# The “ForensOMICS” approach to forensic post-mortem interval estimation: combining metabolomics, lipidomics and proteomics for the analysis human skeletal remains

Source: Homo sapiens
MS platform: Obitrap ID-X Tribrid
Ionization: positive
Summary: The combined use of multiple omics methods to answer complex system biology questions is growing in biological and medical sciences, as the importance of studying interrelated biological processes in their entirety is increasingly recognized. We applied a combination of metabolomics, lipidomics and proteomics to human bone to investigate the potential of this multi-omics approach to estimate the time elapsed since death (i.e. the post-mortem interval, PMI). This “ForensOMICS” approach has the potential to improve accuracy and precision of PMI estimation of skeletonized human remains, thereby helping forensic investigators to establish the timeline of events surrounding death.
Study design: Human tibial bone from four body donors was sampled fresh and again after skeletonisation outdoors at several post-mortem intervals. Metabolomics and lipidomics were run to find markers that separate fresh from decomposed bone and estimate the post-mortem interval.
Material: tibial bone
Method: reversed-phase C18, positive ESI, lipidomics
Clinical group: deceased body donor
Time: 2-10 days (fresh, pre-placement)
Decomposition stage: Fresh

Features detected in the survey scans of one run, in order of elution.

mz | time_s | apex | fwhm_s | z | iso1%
749.038 | 469 | 7.3e5 | 7 | - | -
607.095 | 469 | 6.1e5 | 35 | - | -
878.638 | 469 | 6.1e5 | 7 | - | -
689.524 | 469 | 6.1e5 | 45 | - | -
846.681 | 469 | 5.9e5 | 10 | 1 | 57
660.986 | 469 | 5.4e5 | 36 | - | -
793.064 | 469 | 5.2e5 | 8 | - | -
364.342 | 469 | 5.0e5 | 7 | - | -
1029.792 | 469 | 4.6e5 | 6 | 1 | 91
383.332 | 469 | 4.6e5 | 7 | - | -
421.353 | 469 | 4.6e5 | 6 | - | -
1036.872 | 469 | 4.6e5 | 15 | - | -
762.588 | 469 | 4.6e5 | 5 | - | -
887.731 | 469 | 4.4e5 | 6 | - | -
636.780 | 469 | 4.3e5 | 19 | - | -
621.770 | 469 | 4.3e5 | 21 | - | -
866.669 | 469 | 4.0e5 | 11 | - | -
906.774 | 470 | 2.3e6 | 6 | 1 | 56
644.494 | 470 | 2.1e6 | 14 | 1 | 34
564.535 | 470 | 2.1e6 | 5 | 1 | 43
825.697 | 470 | 1.6e6 | 6 | - | -
790.588 | 470 | 1.5e6 | 14 | 1 | 30
808.666 | 470 | 1.4e6 | 8 | 1 | 50
1024.837 | 470 | 1.3e6 | 10 | 1 | 67
1026.851 | 470 | 1.2e6 | 10 | 1 | 65
546.524 | 470 | 1.1e6 | 4 | 1 | 49
998.821 | 470 | 1.1e6 | 10 | - | -
601.471 | 470 | 8.9e5 | 14 | - | -
1052.868 | 470 | 8.1e5 | 10 | 1 | 75
1081.800 | 470 | 7.8e5 | 13 | - | -
1010.856 | 470 | 7.4e5 | 6 | - | -
775.605 | 470 | 7.2e5 | 6 | - | -
1169.853 | 470 | 7.2e5 | 13 | - | -
803.663 | 470 | 7.1e5 | 7 | 1 | 64
842.669 | 470 | 6.7e5 | 7 | - | -
510.436 | 470 | 6.2e5 | 24 | - | -
716.515 | 470 | 6.1e5 | 39 | - | -
614.448 | 470 | 6.1e5 | 13 | - | -
900.694 | 470 | 6.0e5 | 8 | - | -
871.664 | 470 | 5.2e5 | 23 | - | -
1003.775 | 470 | 5.1e5 | 12 | 1 | 69
817.643 | 470 | 4.6e5 | 20 | - | -
820.597 | 470 | 4.5e5 | 7 | - | -
1184.845 | 470 | 4.2e5 | 11 | 1 | 80
578.414 | 470 | 4.1e5 | 9 | - | -
790.621 | 471 | 4.7e5 | 16 | - | -
774.601 | 472 | 1.5e6 | 6 | - | -
746.626 | 472 | 1.0e6 | 4 | - | -
830.634 | 472 | 5.5e5 | 5 | 1 | 80
624.456 | 472 | 6.7e5 | 48 | - | -
744.589 | 473 | 1.5e6 | 6 | 1 | 41
744.553 | 473 | 5.0e5 | 5 | - | -
773.538 | 473 | 2.4e6 | 9 | 1 | 41
704.511 | 473 | 2.0e6 | 18 | - | -
689.994 | 473 | 1.9e6 | 42 | - | -
667.981 | 473 | 1.8e6 | 15 | 2 | 50
835.585 | 473 | 1.7e6 | 18 | - | -
880.112 | 473 | 1.2e6 | 3 | - | -
858.100 | 473 | 1.1e6 | 17 | - | -
821.570 | 473 | 9.5e5 | 15 | 1 | 59
628.499 | 473 | 9.3e5 | 18 | - | -
1008.738 | 473 | 7.7e5 | 15 | 1 | 59
716.552 | 473 | 6.8e5 | 5 | - | -
865.595 | 473 | 5.9e5 | 21 | - | -
367.337 | 473 | 5.6e5 | 17 | - | -
1140.818 | 473 | 5.4e5 | 14 | - | -
923.638 | 473 | 5.3e5 | 6 | 2 | 72
532.385 | 473 | 5.1e5 | 3 | - | -
760.540 | 473 | 5.1e5 | 11 | - | -
549.062 | 473 | 5.0e5 | 6 | - | -
733.551 | 473 | 4.7e5 | 16 | - | -
940.711 | 473 | 4.4e5 | 9 | - | -
722.526 | 474 | 2.1e6 | 8 | 1 | 50
751.553 | 474 | 1.2e6 | 6 | 1 | 56
731.491 | 474 | 1.1e6 | 8 | - | -
964.713 | 474 | 7.1e5 | 15 | - | -
844.084 | 474 | 6.6e5 | 11 | - | -
706.495 | 475 | 1.5e6 | 5 | - | -
857.599 | 475 | 1.2e6 | 14 | - | -
750.521 | 475 | 7.8e5 | 7 | - | -
548.728 | 475 | 7.5e5 | 10 | - | -
800.623 | 475 | 5.6e5 | 5 | - | -
648.429 | 475 | 4.4e5 | 6 | - | -
708.585 | 476 | 9.7e5 | 7 | - | -
607.391 | 476 | 7.2e5 | 6 | - | -
732.495 | 476 | 6.7e5 | 8 | - | -
638.973 | 476 | 5.8e5 | 11 | - | -
513.889 | 476 | 4.8e5 | 12 | - | -
519.043 | 476 | 4.1e5 | 10 | - | -
658.668 | 476 | 5.9e5 | 3 | - | -
1199.840 | 476 | 4.2e5 | 2 | - | -
797.653 | 477 | 1.9e6 | 7 | - | -
672.540 | 477 | 1.1e6 | 4 | 1 | 52
561.474 | 477 | 2.1e6 | 5 | - | -
779.622 | 477 | 1.9e6 | 11 | - | -
707.493 | 477 | 1.7e6 | 6 | - | -
880.685 | 477 | 1.6e6 | 18 | 1 | 81
848.660 | 477 | 1.2e6 | 6 | 1 | 59
721.506 | 477 | 1.2e6 | 2 | - | -
684.541 | 477 | 1.2e6 | 6 | 1 | 55
